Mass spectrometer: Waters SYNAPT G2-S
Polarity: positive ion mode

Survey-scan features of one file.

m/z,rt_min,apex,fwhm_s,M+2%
147.080,0.80,1.6e3,7,-
171.115,0.80,1.4e3,11,-
293.137,0.80,1.4e3,13,-
208.133,0.80,1.4e3,11,-
306.133,0.80,1.3e3,10,-
226.107,0.80,1.3e3,9,-
185.131,0.80,1.3e3,12,-
209.116,0.80,1.3e3,6,-
277.144,0.80,1.1e3,23,-
250.107,0.80,9.8e2,14,-
242.119,0.80,9.4e2,9,-
239.125,0.80,9.4e2,11,-
263.163,0.81,2.8e3,8,-
297.143,0.81,2.6e3,6,-
281.173,0.81,2.4e3,5,-
261.124,0.81,2.2e3,10,-
267.170,0.81,1.8e3,4,-
275.139,0.81,1.4e3,9,-
210.149,0.81,1.1e3,10,-
290.137,0.81,1.1e3,7,-
282.178,0.81,1.1e3,11,-
128.070,0.81,1.1e3,10,-
212.165,0.81,1.1e3,13,-
315.227,0.84,2.7e3,4,-
279.157,0.84,2.7e3,7,-
294.110,0.84,2.2e3,4,-
238.106,0.84,2.1e3,9,-
223.107,0.84,2.0e3,13,-
329.155,0.84,1.9e3,12,-
251.126,0.84,1.9e3,5,-
291.120,0.84,1.4e3,5,-
195.138,0.84,1.3e3,10,-
249.134,0.84,1.3e3,8,-
141.102,0.84,1.2e3,9,-
198.112,0.84,1.2e3,11,-
294.133,0.84,1.1e3,6,-
245.128,0.84,1.0e3,17,-
240.159,0.86,2.5e3,10,-
236.092,0.86,1.9e3,11,-
280.152,0.86,1.4e3,13,-
156.102,0.86,1.3e3,7,-
254.101,0.86,1.2e3,36,-
303.099,0.86,1.0e3,8,-
280.094,0.88,2.9e3,7,-
224.128,0.88,2.5e3,12,-
396.236,0.88,1.8e3,9,-
164.107,0.88,1.7e3,8,-
200.164,0.88,1.7e3,17,-
176.107,0.88,1.5e3,13,-
181.108,0.88,1.4e3,9,-
302.195,0.88,1.4e3,4,-
324.191,0.88,1.1e3,5,-
186.057,0.88,1.0e3,6,-
161.107,0.88,9.4e2,7,-
251.139,0.89,2.4e3,6,-
168.101,0.89,1.6e3,5,-
328.210,0.89,1.5e3,10,-
343.222,0.89,1.1e3,7,-
275.127,0.89,8.8e2,7,-
299.054,0.89,8.6e2,15,-
122.024,0.89,8.3e2,15,-
272.130,0.89,6.5e2,5,-
172.097,0.89,6.2e2,18,-
296.127,0.89,5.6e2,5,-
230.079,0.91,2.4e3,26,-
271.096,0.91,1.9e3,9,-
186.113,0.91,1.4e3,8,-
319.105,0.91,1.2e3,22,-
416.300,0.91,7.7e2,5,-
161.060,0.91,7.6e2,12,-
286.164,0.91,7.0e2,15,-
181.122,0.93,2.9e3,11,-
295.151,0.93,1.1e3,25,-
447.128,0.93,9.8e2,8,-
485.083,0.93,7.6e2,6,-
392.190,0.93,6.8e2,5,-
322.106,0.93,6.0e2,8,-
397.145,0.95,1.1e3,20,-
835.246,0.95,8.3e2,8,-
248.114,0.95,7.4e2,9,-
142.098,0.96,1.1e3,25,-
231.043,0.96,1.1e3,13,-
212.103,0.96,9.6e2,22,-
286.109,0.96,9.0e2,16,-
111.044,0.96,5.9e2,15,-
367.011,1.00,8.0e2,6,-
148.112,1.00,7.8e2,14,-
762.215,1.00,5.5e2,5,-
413.119,1.01,1.5e3,21,-
127.050,1.01,1.3e3,26,-
185.093,1.01,1.2e3,22,-
287.055,1.01,1.2e3,5,-
224.066,1.01,8.5e2,20,-
283.127,1.01,6.4e2,17,-
538.161,1.01,5.2e2,7,-
165.066,1.01,5.0e2,19,-
112.087,1.03,1.9e3,26,-
835.235,1.03,1.2e3,15,-
281.052,1.03,8.1e2,19,-
150.066,1.03,7.8e2,15,-
232.118,1.03,5.5e2,5,-
562.258,1.03,5.5e2,6,-
137.071,1.03,5.2e2,14,-
282.118,1.05,2.0e3,18,-
310.077,1.05,1.1e3,19,-
300.917,1.05,9.4e2,11,-
155.101,1.05,9.3e2,15,-
135.055,1.05,7.9e2,15,-
272.112,1.05,7.8e2,16,-
282.906,1.05,7.2e2,13,-
284.943,1.05,7.1e2,13,-
243.135,1.05,6.5e2,15,-
266.933,1.05,5.9e2,10,-
551.629,1.05,5.9e2,6,-
121.076,1.05,5.6e2,22,-
186.091,1.05,5.6e2,9,-
203.081,1.05,5.1e2,14,-
136.087,1.07,2.1e3,19,-
687.198,1.07,1.6e3,7,-
163.086,1.07,1.6e3,14,-
212.091,1.07,1.3e3,23,-
113.071,1.07,8.8e2,23,-
251.064,1.07,8.0e2,16,-
537.164,1.07,7.6e2,12,-
135.091,1.07,6.6e2,20,-
138.054,1.07,6.1e2,12,-
345.151,1.07,5.8e2,10,-
536.163,1.08,1.3e3,12,-
209.092,1.08,1.3e3,11,-
268.299,1.08,1.2e3,16,-
156.065,1.08,1.2e3,16,-
459.474,1.08,1.2e3,14,-
355.071,1.08,8.7e2,16,-
146.071,1.08,8.1e2,20,-
237.134,1.08,7.8e2,24,-
149.132,1.08,7.8e2,13,-
218.078,1.08,7.4e2,19,-
439.172,1.08,7.1e2,14,-
231.081,1.08,6.5e2,27,-
299.127,1.08,6.0e2,14,-
221.091,1.08,5.8e2,29,-
200.108,1.08,5.6e2,11,-
201.125,1.08,5.3e2,15,-
359.123,1.08,5.1e2,17,-
177.127,1.11,2.4e3,12,-
486.502,1.11,2.2e3,16,-
515.536,1.11,1.5e3,16,-
362.368,1.11,1.4e3,15,-
125.047,1.11,1.2e3,11,-
252.108,1.11,9.2e2,14,-
299.159,1.11,8.3e2,18,-
183.112,1.13,2.9e3,23,-
309.145,1.13,2.7e3,16,-
310.146,1.13,1.2e3,13,-
231.170,1.13,1.1e3,18,-
255.133,1.13,9.6e2,17,-
265.116,1.13,9.3e2,27,-
277.117,1.13,7.5e2,18,-
423.197,1.13,7.5e2,11,-
287.197,1.13,6.9e2,6,-
230.101,1.13,6.9e2,18,-
241.118,1.13,6.6e2,13,-
155.118,1.13,6.3e2,10,-
340.949,1.13,5.8e2,13,-
125.071,1.15,2.8e3,26,-
175.048,1.15,1.7e3,9,-
170.081,1.15,1.5e3,24,-
250.093,1.15,1.1e3,11,-
282.107,1.15,1.1e3,12,-
296.125,1.15,9.4e2,12,-
325.150,1.15,8.8e2,5,-
193.071,1.15,7.2e2,13,-
347.099,1.15,6.8e2,11,-
499.062,1.15,6.5e2,16,-
380.093,1.15,6.3e2,12,-
288.085,1.15,6.3e2,12,-
231.111,1.15,5.8e2,14,-
323.183,1.15,5.0e2,11,-
324.120,1.16,2.5e3,24,-
160.096,1.16,2.4e3,21,-
346.081,1.16,2.1e3,10,-
250.045,1.16,2.0e3,18,-
149.071,1.16,1.6e3,12,-
195.076,1.16,1.4e3,13,-
253.062,1.16,1.3e3,13,-
197.092,1.16,1.2e3,15,-
251.162,1.16,1.0e3,13,-
515.093,1.16,9.6e2,14,-
260.185,1.16,8.7e2,13,-
273.059,1.16,8.6e2,21,-
205.099,1.16,7.8e2,27,-
311.124,1.16,7.7e2,20,-
301.106,1.16,7.3e2,14,-
423.140,1.16,7.0e2,22,-
313.132,1.16,6.9e2,22,-
331.078,1.16,6.9e2,16,-
343.152,1.16,6.7e2,20,-
429.151,1.16,5.8e2,12,-
269.035,1.16,5.7e2,7,-
365.110,1.18,2.8e3,13,-
182.080,1.18,2.2e3,18,-
329.193,1.18,2.0e3,26,-
330.107,1.18,1.8e3,10,-
253.118,1.18,1.8e3,32,-
509.046,1.18,1.8e3,9,-
345.166,1.18,1.7e3,14,-
265.079,1.18,1.7e3,14,-
385.089,1.18,1.6e3,6,-
260.126,1.18,1.4e3,10,-
309.178,1.18,1.3e3,10,-
387.161,1.18,1.3e3,30,-
252.085,1.18,1.2e3,18,-
369.114,1.18,1.1e3,8,-
493.072,1.18,1.1e3,14,-
228.123,1.18,1.0e3,37,-
345.130,1.18,9.4e2,14,-
341.062,1.18,9.1e2,19,-
126.066,1.18,9.0e2,23,-
151.086,1.18,8.5e2,30,-
525.021,1.18,8.2e2,11,-
375.097,1.18,8.1e2,18,-
373.125,1.18,8.1e2,21,-
471.077,1.18,7.7e2,15,-
403.066,1.18,7.6e2,12,-
383.130,1.18,7.5e2,16,-
250.024,1.18,6.9e2,16,-
268.034,1.18,6.3e2,27,-
325.138,1.18,6.0e2,8,-
371.113,1.18,5.7e2,8,-
399.104,1.18,5.6e2,31,-
343.011,1.18,5.5e2,19,-
248.113,1.18,5.2e2,12,-
240.121,1.20,2.1e3,14,-
349.136,1.20,2.0e3,14,-
270.076,1.20,1.9e3,25,-
403.136,1.20,1.4e3,21,-
331.125,1.20,1.3e3,12,-
179.081,1.20,1.1e3,27,-
573.135,1.20,9.8e2,6,-
427.171,1.20,9.7e2,20,-
326.196,1.20,9.4e2,26,-
429.187,1.20,9.3e2,8,-
413.212,1.20,7.4e2,7,-
342.076,1.20,5.6e2,6,-
387.140,1.20,5.2e2,7,-
284.092,1.20,5.1e2,40,-
246.133,1.21,2.7e3,40,-
343.114,1.21,2.0e3,6,-
172.040,1.21,1.4e3,19,-
120.055,1.21,1.2e3,15,-
289.033,1.21,1.0e3,15,-
286.051,1.21,9.5e2,24,-
339.105,1.21,9.0e2,8,-
411.197,1.21,8.9e2,17,-
323.110,1.21,7.0e2,25,-
234.049,1.21,6.8e2,12,-
397.127,1.21,6.2e2,9,-
106.065,1.21,5.7e2,18,-
139.038,1.21,5.7e2,30,-
441.151,1.21,5.1e2,6,-
251.090,1.23,1.9e3,9,-
377.045,1.23,9.0e2,7,-
371.146,1.23,8.6e2,9,-
339.084,1.23,8.3e2,25,-
284.008,1.23,8.2e2,13,-
275.125,1.23,7.3e2,22,-
355.078,1.23,6.3e2,6,-
282.995,1.23,5.8e2,15,-
366.057,1.25,7.6e2,23,-
361.071,1.25,7.4e2,11,-
337.140,1.25,5.7e2,20,-
417.132,1.25,5.7e2,14,-
156.083,1.27,1.1e3,7,-
283.991,1.27,7.0e2,17,-
355.171,1.27,6.3e2,14,-
281.147,1.27,6.3e2,6,-
397.089,1.27,6.3e2,25,-
325.088,1.28,1.6e3,23,-
309.109,1.30,2.5e3,20,-
322.104,1.30,6.9e2,22,-
350.084,1.30,6.6e2,21,-
304.060,1.30,6.5e2,18,-
285.134,1.30,6.3e2,17,-
461.098,1.30,6.3e2,7,-
381.070,1.30,6.2e2,10,-
244.095,1.30,6.0e2,13,-
471.081,1.30,5.9e2,10,-
365.155,1.30,5.2e2,7,-
187.123,1.32,9.2e2,8,-
285.113,1.32,5.3e2,17,-
381.130,1.32,5.2e2,9,-
251.149,1.33,1.5e3,9,-
367.078,1.33,1.3e3,9,-
243.065,1.33,1.2e3,6,-
471.071,1.33,5.9e2,13,-
267.077,1.35,1.6e3,31,-
355.099,1.35,1.5e3,28,-
134.071,1.35,1.0e3,14,-
283.051,1.35,1.0e3,18,-
389.157,1.35,8.0e2,19,-
212.103,1.38,1.9e3,6,-
300.084,1.38,1.4e3,23,-
249.133,1.38,1.1e3,12,-
249.069,1.38,9.7e2,25,-
172.133,1.38,6.7e2,14,-
153.102,1.38,6.1e2,10,-
322.127,1.38,5.5e2,11,-
371.073,1.40,1.4e3,24,-
226.068,1.40,1.4e3,24,-
170.092,1.40,1.1e3,14,-
418.121,1.40,5.6e2,15,-
121.065,1.41,2.3e3,6,-
253.158,1.41,9.6e2,13,-
301.950,1.41,7.7e2,9,-
359.124,1.41,5.7e2,11,-
299.952,1.43,2.4e3,11,-
283.978,1.43,2.0e3,16,-
268.094,1.43,1.8e3,14,-
268.004,1.43,8.3e2,20,-
331.079,1.43,7.8e2,12,-
234.084,1.43,7.8e2,26,-
455.071,1.45,2.2e3,9,-
230.092,1.45,2.0e3,12,-
425.156,1.45,1.8e3,25,-
374.120,1.45,1.5e3,10,-
216.063,1.45,1.3e3,9,-
270.094,1.45,1.2e3,18,-
180.087,1.45,1.1e3,33,-
358.147,1.45,1.1e3,9,-
299.159,1.45,8.5e2,8,-
269.148,1.45,8.4e2,11,-
186.123,1.45,7.9e2,16,-
148.075,1.45,7.4e2,11,-
332.115,1.45,7.2e2,14,-
336.105,1.45,7.1e2,18,-
439.171,1.45,6.5e2,16,-
116.107,1.45,6.5e2,8,-
286.088,1.45,6.1e2,29,-
254.019,1.45,5.4e2,26,-
324.059,1.47,2.8e3,14,-
166.122,1.47,2.5e3,10,-
248.103,1.47,1.7e3,12,-
212.164,1.47,1.4e3,7,-
370.958,1.47,1.2e3,11,-
279.093,1.47,1.1e3,21,-
239.103,1.47,9.5e2,44,-
308.085,1.47,9.0e2,13,-
269.993,1.47,8.1e2,17,-
152.081,1.47,7.8e2,19,-
193.097,1.47,7.8e2,16,-
192.138,1.47,7.7e2,14,-
317.099,1.47,7.7e2,12,-
163.075,1.47,7.2e2,8,-
158.117,1.47,6.5e2,8,-
181.086,1.47,6.0e2,27,-
307.093,1.47,5.5e2,13,-
423.197,1.47,5.5e2,20,-
337.159,1.47,5.4e2,7,-
151.123,1.48,1.3e3,9,-
267.135,1.48,1.2e3,27,-
283.075,1.48,1.1e3,14,-
207.149,1.48,8.9e2,11,-
305.303,1.48,8.7e2,31,-
245.127,1.48,8.6e2,12,-
174.091,1.48,8.4e2,17,-
246.111,1.48,7.9e2,16,-
127.123,1.48,7.7e2,10,-
303.128,1.48,7.1e2,5,-
290.137,1.48,7.1e2,13,-
247.137,1.48,7.0e2,8,-
243.134,1.48,6.9e2,8,-
225.124,1.48,6.7e2,7,-
216.102,1.48,6.6e2,10,-
172.097,1.48,6.5e2,15,-
283.123,1.48,6.4e2,19,-
313.137,1.48,6.3e2,14,-
410.182,1.48,6.3e2,18,-
148.112,1.48,6.2e2,12,-
249.109,1.48,6.0e2,18,-
243.097,1.48,5.7e2,19,-
180.138,1.48,5.1e2,31,-
450.098,1.48,5.1e2,9,-
133.043,1.50,2.4e3,6,-
417.116,1.50,1.7e3,11,-
284.330,1.50,1.6e3,26,-
137.059,1.50,1.6e3,11,-
197.102,1.50,1.4e3,26,-
459.474,1.50,1.4e3,25,-
268.299,1.50,1.3e3,25,-
301.125,1.50,1.2e3,14,-
550.626,1.50,1.2e3,22,-
138.054,1.50,1.1e3,20,-
227.101,1.50,1.1e3,27,-
212.127,1.50,1.0e3,11,-
282.110,1.50,1.0e3,8,-
224.128,1.50,1.0e3,11,-
211.108,1.50,9.0e2,9,-
281.089,1.50,8.6e2,16,-
186.087,1.50,8.5e2,17,-
297.167,1.50,8.4e2,14,-
